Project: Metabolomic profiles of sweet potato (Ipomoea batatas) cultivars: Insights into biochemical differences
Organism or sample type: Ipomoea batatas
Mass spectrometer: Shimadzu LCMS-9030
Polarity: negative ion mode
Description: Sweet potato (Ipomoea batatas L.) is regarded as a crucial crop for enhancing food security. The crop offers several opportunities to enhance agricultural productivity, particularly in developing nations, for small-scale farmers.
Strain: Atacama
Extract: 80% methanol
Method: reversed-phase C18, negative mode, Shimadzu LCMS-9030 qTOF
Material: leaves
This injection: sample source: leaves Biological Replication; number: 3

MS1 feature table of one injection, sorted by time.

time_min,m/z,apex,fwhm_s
0.55,232.9215,1.4e3,1
0.55,530.8012,1.4e3,1
0.55,448.8347,1.4e3,2
0.55,526.8425,1.3e3,1
0.55,714.7658,1.3e3,1
0.55,608.8050,1.3e3,1
0.55,359.0070,1.2e3,1
0.55,364.8725,1.2e3,2
0.55,660.8214,1.2e3,1
0.55,582.8129,1.2e3,1
0.55,798.7288,1.1e3,1
0.55,462.8766,1.0e3,2
0.55,728.7423,1.0e3,1
0.55,730.7406,1.0e3,1
0.55,326.9011,3.5e3,2
0.55,310.9275,3.3e3,1
0.55,248.8967,2.7e3,2
0.55,598.7880,1.8e3,1
0.55,378.9147,1.8e3,1
0.55,164.9352,1.7e3,2
0.55,514.8259,1.5e3,1
0.55,316.8846,1.3e3,1
0.55,614.7629,1.3e3,1
0.55,682.7493,1.2e3,1
0.55,600.7854,1.1e3,1
0.55,516.8233,1.0e3,2
0.55,616.7610,9.6e2,1
0.56,410.8627,3.6e3,1
0.56,332.8586,2.1e3,1
0.56,400.8433,1.9e3,2
0.56,416.8197,1.5e3,2
0.56,484.8082,1.4e3,2
0.56,412.8613,1.3e3,2
0.56,552.7925,1.2e3,1
0.56,199.0214,9.9e2,1
0.56,112.9852,3.1e3,2
0.56,568.7694,1.1e3,1
0.56,328.9900,9.6e2,1
0.56,280.9078,1.4e3,1
0.56,302.8394,1.3e3,2
